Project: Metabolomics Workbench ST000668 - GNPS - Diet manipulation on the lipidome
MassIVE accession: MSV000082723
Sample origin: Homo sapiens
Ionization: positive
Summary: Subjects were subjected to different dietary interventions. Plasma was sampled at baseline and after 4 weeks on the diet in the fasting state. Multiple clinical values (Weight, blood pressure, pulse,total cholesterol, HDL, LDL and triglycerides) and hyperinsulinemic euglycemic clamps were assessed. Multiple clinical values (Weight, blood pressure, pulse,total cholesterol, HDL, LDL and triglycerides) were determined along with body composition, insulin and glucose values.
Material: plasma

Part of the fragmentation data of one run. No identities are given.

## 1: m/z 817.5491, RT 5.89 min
[806.5639]=100; [184.0722]=28; [805.5529]=27; [804.5496]=24; [780.5505]=21; [817.5422]=7

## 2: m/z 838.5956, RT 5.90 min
[830.5671]=100; [184.0726]=24; [780.5513]=18; [806.5642]=16; [804.5490]=4; [805.5476]=3

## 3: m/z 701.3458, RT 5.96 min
[184.0719]=100; [369.3489]=41; [161.1295]=5; [147.1174]=4; [159.1127]=4; [324.3164]=4; [135.1183]=3; [125.0032]=3; [243.2134]=3

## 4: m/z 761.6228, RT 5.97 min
[725.5543]=100; [703.5718]=86; [666.4799]=38; [184.0723]=29; [542.4880]=24

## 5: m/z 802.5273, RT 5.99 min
[802.5350]=100; [792.5520]=16; [619.4669]=12; [743.4601]=12; [703.5720]=3; [184.0724]=3; [219.1732]=2; [780.5524]=1; [781.5529]=1; [784.5833]=1; [725.5549]=1; [597.4836]=1; [761.5978]=1; [603.5311]=1; [799.9713]=1; [220.1768]=1; [146.9805]=1

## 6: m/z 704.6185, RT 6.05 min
[184.0730]=100; [185.0758]=35; [686.5660]=8; [702.3263]=5; [124.9996]=4

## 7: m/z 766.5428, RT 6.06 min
[704.5738]=100; [766.5328]=77; [751.5680]=54; [184.0721]=45; [764.5255]=39; [623.4975]=28; [725.5518]=17; [692.4940]=17; [568.5040]=11; [706.5349]=10; [185.0747]=6; [707.4619]=6; [666.4819]=4; [337.2687]=4; [726.5599]=3; [625.4973]=3; [583.4655]=3; [542.4871]=3

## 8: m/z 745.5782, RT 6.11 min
[184.0729]=100; [185.0755]=12

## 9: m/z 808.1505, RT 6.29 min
[184.0732]=100; [185.0760]=19; [579.5345]=7; [790.5730]=7; [186.0774]=5; [805.9845]=5; [732.5513]=4

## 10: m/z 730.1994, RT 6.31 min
[184.0733]=100; [717.5880]=30; [185.0755]=5

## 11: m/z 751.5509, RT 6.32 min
[732.5510]=100; [184.0732]=48; [579.5319]=12

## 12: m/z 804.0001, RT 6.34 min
[794.5693]=100; [764.5243]=47; [184.0722]=41; [623.5010]=39; [782.5635]=30; [783.5681]=26; [745.4744]=17; [621.4841]=17; [579.5330]=15; [784.5681]=10; [758.5626]=6

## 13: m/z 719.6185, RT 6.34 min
[184.0727]=100; [185.0756]=28; [186.0770]=11

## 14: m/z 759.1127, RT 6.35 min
[184.0724]=100; [185.0749]=16; [124.9997]=8; [757.1378]=6; [184.9598]=4; [86.0977]=3

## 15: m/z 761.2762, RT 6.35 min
[184.0729]=100; [185.0758]=28; [759.5686]=20; [186.0772]=14; [758.5657]=5

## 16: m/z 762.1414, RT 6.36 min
[184.0728]=100; [760.5713]=39; [185.0757]=37; [186.0771]=28; [187.0805]=5

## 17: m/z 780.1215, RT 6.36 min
[761.5757]=100; [762.5781]=65; [184.0726]=48; [759.5693]=39; [758.5652]=27; [760.5724]=27; [721.4749]=13; [597.4818]=9; [185.0760]=8; [186.0770]=5

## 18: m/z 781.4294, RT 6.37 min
[184.0728]=100; [758.5667]=67; [759.5689]=56; [761.5740]=52; [760.5723]=35; [762.5776]=32; [721.4745]=28; [722.4792]=28; [597.4822]=28; [598.4857]=21; [575.4995]=7; [576.5036]=5; [185.0756]=5; [146.9811]=5

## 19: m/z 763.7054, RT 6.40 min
[184.0723]=100; [186.0770]=52; [185.0760]=46; [623.5032]=36; [579.5324]=25; [187.0798]=13; [761.5785]=8; [188.0818]=5

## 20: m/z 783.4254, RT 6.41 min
[184.0728]=100; [185.0756]=29; [781.0626]=10; [762.5814]=4; [124.9996]=4; [763.5826]=3

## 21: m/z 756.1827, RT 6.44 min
[599.5014]=100; [740.5202]=79; [184.0723]=70; [748.5272]=43; [720.5519]=26; [748.5791]=21; [359.2561]=11; [607.5092]=7; [313.2736]=7; [390.2767]=5; [361.2711]=5; [388.2623]=4; [690.5412]=4

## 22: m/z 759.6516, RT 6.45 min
[184.0727]=100; [185.0750]=35; [757.1407]=22; [125.0000]=8; [184.9595]=7; [184.8635]=4; [497.3416]=4; [86.0977]=3; [184.8501]=3; [496.3385]=3

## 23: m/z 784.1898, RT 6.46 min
[184.0732]=100; [185.0760]=13; [759.5706]=6; [782.0645]=4

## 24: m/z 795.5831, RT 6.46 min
[784.5797]=100; [184.0731]=51; [579.5328]=25; [795.5807]=8; [783.5743]=6; [185.0759]=5; [778.5561]=3

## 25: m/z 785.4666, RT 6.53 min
[184.0729]=100; [185.0759]=24; [783.0717]=9; [124.9998]=3

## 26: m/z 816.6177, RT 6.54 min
[758.5690]=100; [785.5864]=62; [184.0732]=49; [816.6064]=32; [185.0759]=6

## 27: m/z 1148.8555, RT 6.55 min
[758.5690]=100; [816.6035]=26; [780.5515]=13; [785.5865]=10; [184.0730]=10; [781.5546]=7; [759.5712]=6; [782.5662]=5

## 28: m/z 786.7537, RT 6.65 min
[184.0732]=100; [185.0761]=37; [186.0775]=15; [716.5530]=11; [784.0712]=8; [575.5021]=5

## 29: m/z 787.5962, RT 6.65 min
[787.5922]=100; [184.0733]=17; [185.0762]=5; [186.0774]=3; [785.0723]=1

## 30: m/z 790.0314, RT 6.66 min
[787.5927]=100; [184.0728]=22; [786.5881]=4; [185.0755]=4

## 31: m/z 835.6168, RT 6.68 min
[796.5845]=100; [184.0731]=64; [185.0757]=6

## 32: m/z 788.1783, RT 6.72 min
[184.0730]=100; [731.6035]=78; [729.4809]=27; [185.0757]=20; [186.0770]=15; [785.5861]=8; [605.4891]=6; [773.5847]=6; [784.5804]=6; [786.5895]=5; [774.5895]=4; [772.5791]=3

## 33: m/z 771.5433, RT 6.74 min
[766.5739]=100; [184.0732]=41; [625.5172]=4

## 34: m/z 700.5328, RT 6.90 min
[700.5241]=100; [337.2686]=89; [364.2576]=46; [279.2694]=25; [559.5129]=13; [438.2883]=10; [121.0959]=9; [133.0975]=7; [313.2696]=6; [155.0088]=4; [123.0787]=4

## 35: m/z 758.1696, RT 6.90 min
[184.0729]=100; [726.5397]=35; [337.2728]=17; [585.5203]=9; [700.5224]=8; [390.2759]=7

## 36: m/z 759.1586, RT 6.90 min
[184.0730]=100; [185.0753]=7; [757.6135]=4

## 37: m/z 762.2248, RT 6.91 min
[184.0726]=100; [759.5709]=28; [185.0754]=28; [758.5660]=13; [186.0768]=8; [760.1465]=4

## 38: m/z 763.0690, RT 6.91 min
[184.0728]=100; [185.0754]=24; [186.0769]=10

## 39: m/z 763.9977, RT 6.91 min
[184.0729]=100; [185.0756]=33; [186.0769]=21; [761.5829]=4

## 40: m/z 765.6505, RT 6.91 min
[763.5897]=100; [762.5866]=27; [184.0723]=21; [185.0755]=10; [186.0767]=5

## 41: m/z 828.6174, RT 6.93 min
[810.5972]=100; [828.6077]=57; [184.0728]=52

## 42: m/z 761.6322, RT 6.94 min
[184.0727]=100; [185.0753]=36; [759.1482]=18; [124.9997]=6; [184.9601]=6; [497.3411]=3

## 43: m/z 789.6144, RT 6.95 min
[789.6085]=100; [780.5882]=84; [184.0729]=27; [761.5854]=10; [185.0759]=5; [186.0771]=4

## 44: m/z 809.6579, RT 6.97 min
[184.0731]=100; [792.5825]=26; [651.5317]=11

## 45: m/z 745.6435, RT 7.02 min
[184.0732]=100; [604.5363]=36; [429.3726]=5; [185.0757]=5

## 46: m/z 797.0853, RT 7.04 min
[184.0735]=100; [786.5994]=64; [124.9997]=4; [524.3713]=3

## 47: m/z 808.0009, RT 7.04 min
[786.6005]=100; [184.0730]=77; [787.6025]=51; [796.6113]=31; [797.6127]=30; [788.6024]=20; [749.5085]=17; [625.5164]=13; [185.0757]=6; [603.5303]=5

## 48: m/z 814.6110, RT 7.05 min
[814.6151]=100; [808.5828]=77; [184.0731]=25; [786.5994]=22; [811.6043]=17; [787.6027]=17; [810.6006]=12; [749.5082]=7; [625.5166]=7; [185.0758]=7; [788.6064]=6; [812.6041]=6; [186.0777]=5; [796.6076]=4; [807.5920]=3; [797.6147]=3

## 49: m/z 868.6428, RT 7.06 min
[820.6202]=100; [184.0731]=19; [810.5978]=19; [814.6139]=15; [808.5833]=5; [786.5996]=4; [868.6519]=4

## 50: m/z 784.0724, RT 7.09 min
[184.0730]=100; [760.5829]=9; [761.5869]=6; [774.5980]=5; [185.0757]=3; [723.4929]=3

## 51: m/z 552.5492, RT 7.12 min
[534.5238]=100; [264.2687]=75; [282.2790]=9; [516.5128]=8; [252.2682]=6

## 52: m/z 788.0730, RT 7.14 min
[184.0732]=100; [185.0761]=26; [124.9998]=4; [186.0775]=4; [744.5743]=3

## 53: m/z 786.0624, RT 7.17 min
[184.0731]=100; [784.0824]=18; [184.9605]=6; [524.3698]=5; [124.9998]=5; [185.0663]=3

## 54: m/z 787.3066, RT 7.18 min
[184.0727]=100; [185.0753]=22; [785.0815]=12; [124.9999]=5; [184.9601]=4

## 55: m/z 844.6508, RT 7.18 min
[786.6006]=100; [787.6034]=37; [184.0732]=36; [844.6494]=23; [185.0762]=4

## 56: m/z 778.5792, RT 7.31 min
[778.5714]=100; [718.5723]=69; [637.5538]=51; [184.0728]=9; [389.3034]=7; [387.2859]=5; [390.2754]=3; [720.5872]=3; [386.2766]=3; [392.2907]=2

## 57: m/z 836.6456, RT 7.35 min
[184.0738]=100; [812.6160]=51

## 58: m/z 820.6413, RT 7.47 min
[770.6025]=100; [762.5976]=56; [184.0728]=49

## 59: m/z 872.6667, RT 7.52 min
[838.6293]=100; [184.0726]=16

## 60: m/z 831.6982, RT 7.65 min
[831.6919]=100; [184.0726]=26; [773.6324]=12; [601.5176]=6; [636.5540]=4; [339.2888]=3; [337.2733]=2; [619.5285]=1

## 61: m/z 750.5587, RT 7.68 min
[746.6017]=100; [721.5035]=72; [663.4508]=46; [750.5571]=44; [184.0724]=31; [607.3896]=17; [551.3273]=14; [495.2644]=12; [88.1128]=7; [580.5366]=6; [721.5520]=6; [605.5476]=6

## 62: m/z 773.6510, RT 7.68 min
[773.6458]=100; [184.0732]=41; [762.5988]=30

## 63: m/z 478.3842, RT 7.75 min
[413.2639]=100; [88.1138]=52; [149.0227]=35; [391.2794]=27; [301.1355]=13; [436.3254]=11; [216.9780]=8; [167.0341]=4; [436.3460]=4
